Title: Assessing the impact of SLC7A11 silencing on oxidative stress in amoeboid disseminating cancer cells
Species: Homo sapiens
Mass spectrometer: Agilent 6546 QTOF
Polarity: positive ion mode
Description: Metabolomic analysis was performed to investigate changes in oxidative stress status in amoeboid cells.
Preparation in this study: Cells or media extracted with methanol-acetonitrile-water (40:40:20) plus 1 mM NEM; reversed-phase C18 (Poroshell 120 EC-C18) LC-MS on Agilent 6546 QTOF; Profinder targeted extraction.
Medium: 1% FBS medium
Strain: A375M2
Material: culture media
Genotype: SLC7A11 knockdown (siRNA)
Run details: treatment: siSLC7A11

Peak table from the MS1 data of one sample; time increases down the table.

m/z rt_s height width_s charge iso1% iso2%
561.968 577 9.8e3 9 2 82 -
561.643 577 9.2e3 13 1 51 -
561.843 577 8.7e3 11 - - -
108.043 577 7.6e3 19 - - -
561.605 577 7.1e3 13 3 142 -
125.490 577 6.9e3 10 - - -
1680.537 577 6.5e3 12 - - -
974.502 577 6.4e3 7 - - -
128.069 578 4.4e4 15 - - -
113.004 578 3.0e4 15 - - -
611.480 578 2.9e4 6 1 38 14
186.056 578 1.7e4 13 - - -
130.049 578 1.6e4 15 - - -
422.137 578 1.3e4 6 - - -
561.581 578 1.2e4 12 3 77 -
561.525 578 1.1e4 17 3 80 -
184.041 578 1.0e4 20 - - -
561.903 578 9.9e3 9 - - -
170.116 578 9.8e3 11 - - -
561.880 578 8.7e3 10 - - -
1118.358 578 8.1e3 11 1 90 -
812.256 578 7.0e3 6 - - -
561.760 578 7.0e3 9 - - -
260.088 578 6.5e3 15 - - -
974.704 578 6.4e3 5 - - -
156.064 579 1.9e4 15 - - -
306.095 579 1.9e4 13 - - -
239.082 579 1.5e4 16 - - -
562.015 579 1.5e4 9 1 34 -
142.031 579 1.3e4 14 - - -
562.000 579 1.2e4 9 2 53 -
561.692 579 1.1e4 12 3 126 -
295.072 579 1.1e4 13 - - -
561.786 579 9.7e3 15 1 43 -
561.742 579 9.3e3 10 3 125 -
561.773 579 9.1e3 11 - - -
561.821 579 8.3e3 9 1 48 -
561.614 579 8.1e3 14 - - -
561.732 579 7.9e3 11 3 144 -
563.107 579 6.8e3 8 - - -
561.666 579 6.6e3 11 - - -
561.713 579 6.6e3 13 - - -
131.037 579 6.2e3 10 - - -
1142.343 580 3.6e4 9 - - -
289.086 580 1.5e4 9 - - -
136.038 580 7.4e3 12 - - -
413.099 581 1.3e4 10 - - -
266.136 581 9.7e3 5 - - -
419.129 581 9.4e3 5 - - -
451.210 581 7.9e3 5 - - -
920.865 582 3.2e4 5 - - -
920.664 582 3.1e4 5 - - -
243.168 582 2.6e4 11 - - -
921.067 582 2.3e4 5 - - -
593.174 582 2.0e4 6 1 22 -
580.162 582 2.0e4 11 1 33 -
920.465 582 1.7e4 5 1 38 -
1150.581 582 1.4e4 4 - - -
850.648 582 1.1e4 5 - - -
1150.329 582 1.1e4 6 2 129 -
921.260 582 9.8e3 5 - - -
277.067 582 9.7e3 10 - - -
441.094 582 9.5e3 9 - - -
920.263 582 9.2e3 5 - - -
850.448 582 9.0e3 5 - - -
1151.080 582 9.0e3 4 - - -
329.078 582 8.7e3 10 - - -
598.136 582 8.3e3 10 - - -
583.483 582 7.3e3 3 - - -
583.453 582 7.1e3 7 - - -
851.052 582 7.0e3 4 - - -
708.875 582 6.2e3 5 3 137 -
300.069 583 4.2e4 9 2 24 -
561.166 583 2.5e4 8 - - -
1335.271 583 2.4e4 8 1 48 -
136.074 583 2.2e4 6 - - -
216.121 583 2.1e4 11 - - -
289.173 583 2.0e4 12 - - -
767.224 583 2.0e4 4 3 125 -
767.388 583 2.0e4 6 3 74 -
732.444 583 1.6e4 7 1 43 -
770.887 583 1.2e4 5 3 103 -
571.338 583 1.1e4 6 - - -
771.053 583 1.1e4 5 - - -
850.850 583 1.1e4 5 - - -
311.064 583 1.1e4 5 - - -
1297.323 583 1.0e4 9 1 61 -
761.106 583 9.9e3 10 - - -
709.044 583 9.9e3 7 - - -
925.064 583 9.4e3 5 - - -
1187.716 583 8.7e3 4 1 88 -
522.309 583 8.2e3 5 - - -
924.862 583 7.5e3 5 - - -
771.384 583 7.4e3 5 - - -
160.041 583 7.2e3 17 - - -
425.210 583 6.9e3 5 - - -
925.267 583 6.7e3 4 - - -
925.453 583 6.4e3 4 - - -
456.277 583 6.3e3 4 - - -
281.093 584 4.9e4 5 1 25 -
225.097 584 4.0e4 5 - - -
311.155 584 2.8e4 6 - - -
253.115 584 2.4e4 6 - - -
593.321 584 2.0e4 6 1 34 -
174.183 584 1.9e4 5 - - -
187.094 584 1.7e4 5 - - -
230.046 584 1.4e4 10 - - -
341.075 584 1.4e4 6 - - -
392.123 584 1.4e4 6 - - -
1319.304 584 1.3e4 6 1 52 38
1165.323 584 1.2e4 8 1 52 -
120.079 584 1.1e4 24 - - -
605.351 584 1.0e4 5 - - -
476.302 584 8.0e3 4 - - -
223.069 584 7.8e3 6 - - -
802.214 584 7.7e3 5 - - -
930.880 584 7.1e3 5 - - -
1181.290 584 6.6e3 7 - - -
498.153 585 2.8e4 6 1 24 -
329.108 585 2.4e4 7 1 24 -
323.034 585 1.6e4 6 - - -
341.165 585 1.3e4 4 - - -
407.023 585 1.0e4 17 - - -
723.221 585 9.7e3 8 - - -
931.085 585 8.7e3 4 - - -
337.082 585 8.2e3 7 - - -
701.359 585 8.2e3 5 - - -
934.806 585 8.0e3 5 - - -
426.126 585 7.7e3 7 - - -
197.988 585 7.4e3 19 - - -
1061.338 585 7.4e3 8 1 60 -
1002.521 585 7.2e3 4 2 87 -
801.551 585 7.2e3 4 - - -
550.177 585 7.1e3 13 - - -
802.814 585 6.6e3 4 - - -
1002.763 585 6.5e3 4 - - -
335.102 586 4.5e4 7 1 20 -
464.169 586 2.4e4 5 - - -
240.120 586 2.4e4 6 - - -
486.151 586 1.2e4 21 - - -
951.056 586 1.1e4 10 - - -
746.199 586 9.9e3 6 - - -
801.407 586 8.8e3 5 1 71 -
801.264 586 8.1e3 4 - - -
194.116 586 7.4e3 5 - - -
542.173 586 7.2e3 9 - - -
255.077 586 7.0e3 6 - - -
1357.248 586 6.6e3 5 - - -
706.207 587 2.4e4 10 1 40 16
446.159 587 1.2e4 6 - - -
570.323 587 1.1e4 5 - - -
213.071 587 8.6e3 7 - - -
212.087 588 3.2e4 6 - - -
621.209 588 2.4e4 6 1 30 -
169.074 588 1.4e4 5 - - -
247.072 588 1.2e4 14 - - -
663.191 588 8.3e3 8 - - -
539.109 588 8.1e3 9 - - -
882.651 588 7.8e3 5 - - -
316.976 588 7.7e3 8 - - -
882.453 588 7.2e3 4 - - -
565.155 588 6.8e3 9 - - -
619.410 589 4.8e4 5 1 37 -
283.072 589 2.2e4 11 1 21 -
528.273 589 2.1e4 5 - - -
215.123 589 1.1e4 8 - - -
249.155 589 7.9e3 19 - - -
889.454 589 7.1e3 6 - - -
882.852 589 6.5e3 4 - - -
102.924 590 1.9e4 19 - - -
458.120 590 1.5e4 40 1 23 -
602.811 590 9.2e3 4 2 118 -
218.938 590 8.0e3 21 - - -
889.800 590 6.9e3 5 3 101 -
686.175 591 3.6e4 9 1 31 18
775.117 591 1.5e4 5 - - -
775.264 591 1.4e4 5 - - -
723.236 591 1.2e4 5 1 38 -
702.140 591 8.6e3 10 - - -
904.132 591 8.4e3 6 3 93 -
678.231 591 8.0e3 4 2 75 -
778.258 591 7.8e3 6 - - -
407.222 591 7.6e3 5 - - -
775.549 591 7.4e3 7 - - -
904.299 591 7.2e3 6 - - -
681.101 591 7.1e3 6 - - -
246.932 591 6.7e3 19 - - -
681.230 591 6.6e3 5 - - -
778.107 591 6.3e3 4 - - -
140.949 591 6.2e3 21 - - -
158.959 592 3.4e4 20 - - -
209.126 592 2.7e4 5 - - -
180.062 592 2.4e4 20 1 15 -
116.940 592 1.6e4 19 - - -
495.236 592 1.6e4 6 - - -
300.214 592 1.3e4 5 - - -
774.976 592 1.1e4 5 - - -
351.573 592 1.0e4 8 - - -
678.481 592 1.0e4 7 - - -
180.928 592 9.8e3 19 - - -
678.357 592 9.5e3 6 - - -
775.408 592 8.8e3 7 - - -
425.272 592 8.5e3 9 - - -
298.868 592 8.1e3 9 - - -
775.398 592 8.1e3 6 - - -
907.803 592 6.7e3 5 - - -
708.155 592 6.6e3 6 - - -
236.898 593 1.8e4 19 - - -
176.969 593 1.5e4 21 - - -
697.516 593 1.3e4 5 - - -
239.123 593 1.3e4 7 - - -
428.825 593 1.2e4 18 - - -
678.608 593 1.0e4 6 - - -
343.126 593 9.3e3 5 - - -
412.857 593 8.2e3 17 - - -
778.403 593 7.7e3 6 - - -
740.805 593 7.1e3 7 - - -
109.942 593 6.8e3 11 - - -
740.520 593 6.4e3 9 - - -
126.935 593 6.3e3 14 - - -
818.570 593 6.2e3 4 - - -
413.247 594 3.6e4 5 1 24 -
528.196 594 1.4e4 15 - - -
520.327 594 1.2e4 5 - - -
740.663 594 1.0e4 6 - - -
863.776 594 7.2e3 4 3 141 -
695.324 594 6.6e3 4 - - -
741.092 594 6.3e3 6 - - -
218.887 594 6.2e3 16 - - -
863.935 594 6.2e3 10 3 129 -
646.183 595 3.7e4 8 1 33 17
100.020 595 3.4e4 5 - - -
334.219 595 8.5e3 4 - - -
740.811 595 7.8e3 6 - - -
648.206 595 7.5e3 5 - - -
819.057 595 7.5e3 13 - - -
740.958 595 7.4e3 6 - - -
351.152 595 7.1e3 4 - - -
863.767 595 6.7e3 8 3 152 -
281.093 596 3.9e4 5 1 18 -
146.026 596 3.9e4 5 - - -
605.148 596 3.5e4 8 1 27 -
415.117 596 3.0e4 6 1 25 -
498.153 596 2.9e4 6 1 24 -
303.074 596 2.6e4 5 - - -
1143.341 596 2.4e4 5 1 60 38
1159.309 596 2.0e4 5 1 58 -
225.098 596 1.7e4 5 - - -
781.108 596 1.5e4 16 1 33 -
759.123 596 1.5e4 7 1 34 29
308.103 596 1.3e4 7 - - -
152.069 596 1.2e4 5 - - -
319.043 596 1.2e4 7 - - -
813.040 596 1.0e4 8 1 47 -
431.142 596 9.4e3 6 - - -
470.091 596 8.1e3 6 - - -
973.037 596 7.9e3 8 - - -
1319.301 596 7.8e3 4 - - -
1357.251 596 7.5e3 5 - - -
285.087 596 7.3e3 5 - - -
1181.285 596 7.0e3 4 - - -
777.093 596 6.9e3 7 - - -
454.124 596 6.8e3 9 - - -
182.050 596 6.3e3 4 - - -
323.034 597 3.2e4 7 1 18 -
255.077 597 1.9e4 5 - - -
797.073 597 1.6e4 16 1 33 -
582.165 597 1.5e4 7 - - -
392.124 597 1.3e4 5 - - -
558.181 597 1.3e4 6 - - -
621.114 597 1.3e4 15 1 27 -
277.559 597 1.2e4 7 - - -
1165.321 597 1.1e4 5 - - -
1335.271 597 9.9e3 5 - - -
309.088 597 8.3e3 6 - - -
544.178 597 8.3e3 7 - - -
268.553 597 8.0e3 10 - - -
989.002 597 6.6e3 8 - - -
815.413 598 1.2e4 5 - - -
627.130 598 1.0e4 15 - - -
815.212 598 9.6e3 5 - - -
1018.762 598 9.0e3 4 - - -
169.016 598 8.2e3 9 - - -
815.609 598 8.1e3 6 - - -
1019.015 598 7.9e3 5 - - -
284.107 598 6.2e3 5 - - -
125.026 599 2.5e4 9 - - -
366.958 599 1.1e4 11 - - -
815.810 599 9.4e3 4 - - -
175.032 600 2.9e4 9 - - -
322.173 600 2.5e4 5 1 25 -
209.126 600 2.1e4 5 - - -
130.085 600 1.9e4 6 - - -
509.214 600 1.8e4 6 1 27 -
382.924 600 1.6e4 8 - - -
407.223 600 1.5e4 5 - - -
147.111 600 1.3e4 5 - - -
157.016 600 1.3e4 9 - - -
473.103 600 1.1e4 6 - - -
519.155 600 8.6e3 5 - - -
204.132 600 7.4e3 5 - - -
873.230 600 7.1e3 4 - - -
313.050 601 3.9e4 6 1 17 -
587.146 601 3.8e4 5 1 26 14
227.100 601 3.2e4 5 - - -
490.171 601 3.0e4 5 1 28 -
615.145 601 3.0e4 5 1 28 41
732.493 601 3.0e4 5 1 43 -
139.085 601 2.9e4 6 - - -
609.128 601 2.5e4 5 1 28 29
510.993 601 2.4e4 5 1 15 -
889.240 601 2.4e4 4 - - -
465.093 601 2.3e4 5 1 26 25
593.168 601 2.3e4 5 - - -
247.108 601 2.1e4 6 - - -
202.051 601 1.9e4 6 - - -
443.112 601 1.8e4 6 - - -
110.059 601 1.6e4 6 - - -
207.042 601 1.6e4 5 - - -
359.031 601 1.5e4 22 1 28 -
911.222 601 1.5e4 4 - - -
905.206 601 1.5e4 4 - - -
526.959 601 1.3e4 6 - - -
284.144 601 1.1e4 5 - - -
335.040 601 1.1e4 5 - - -
153.064 601 1.0e4 6 - - -
203.079 601 9.6e3 6 - - -
471.112 601 8.6e3 4 - - -
763.107 601 8.4e3 4 - - -
571.169 601 8.4e3 4 - - -
128.069 601 8.1e3 11 - - -
110.070 601 7.9e3 4 - - -
532.976 601 7.9e3 5 - - -
199.069 601 7.8e3 7 - - -
761.171 601 7.7e3 4 - - -
108.043 601 7.1e3 9 - - -
907.201 601 7.0e3 4 - - -
109.049 601 6.7e3 8 - - -
153.101 601 6.6e3 4 - - -
427.135 601 6.5e3 4 - - -
664.975 601 6.5e3 5 - - -
199.106 602 1.5e4 6 - - -
518.290 602 1.4e4 6 - - -
295.124 602 1.1e4 5 - - -
176.071 602 1.1e4 5 - - -
473.035 602 9.0e3 4 - - -
267.117 602 6.7e3 20 - - -
105.043 603 1.3e4 8 - - -
539.262 603 1.2e4 5 - - -
1147.458 603 1.0e4 5 - - -
564.353 603 1.0e4 5 - - -
416.224 603 1.0e4 6 - - -
174.021 603 9.1e3 8 - - -
393.972 603 8.9e3 6 - - -
490.120 604 4.8e4 9 1 15 19
105.032 604 2.7e4 7 - - -
665.181 604 2.5e4 10 1 30 -
569.190 604 2.5e4 4 - - -
597.189 604 2.0e4 4 - - -
361.078 604 1.4e4 10 - - -
591.172 604 1.3e4 4 - - -
585.283 604 1.3e4 6 - - -
218.010 604 1.2e4 8 - - -
703.126 604 7.9e3 7 - - -
536.140 604 7.6e3 9 - - -
412.084 604 7.1e3 11 - - -
474.150 605 1.8e4 6 1 28 -
431.584 605 1.0e4 8 2 50 -
281.078 605 1.0e4 8 - - -
793.134 605 7.6e3 6 - - -
845.194 605 7.0e3 7 - - -
477.060 605 6.8e3 7 - - -
496.132 605 6.3e3 6 - - -
727.196 606 4.0e4 5 1 30 -
183.111 606 3.8e4 7 1 11 -
224.027 606 3.4e4 6 - - -
502.149 606 2.5e4 6 1 28 -
749.175 606 2.2e4 6 1 34 -
862.162 606 1.9e4 8 1 40 27
198.951 606 1.9e4 21 - - -
1038.123 606 1.7e4 8 1 42 25
813.377 606 1.6e4 5 1 48 -
823.214 606 1.6e4 8 - - -
868.176 606 1.4e4 7 1 35 25
771.157 606 1.3e4 6 1 36 -
296.096 606 1.3e4 8 - - -
1022.155 606 1.2e4 7 1 44 -
730.290 606 1.1e4 5 1 50 -
752.269 606 1.1e4 6 - - -
239.136 606 1.1e4 7 - - -
758.281 606 1.1e4 5 - - -
193.131 606 1.1e4 7 - - -
774.252 606 1.1e4 5 - - -
242.914 606 9.7e3 13 - - -
110.095 606 8.6e3 6 - - -
780.272 606 8.0e3 4 - - -
1052.372 606 7.7e3 5 - - -
567.205 606 7.6e3 4 - - -
1044.136 606 7.4e3 7 - - -
211.456 606 7.2e3 5 - - -
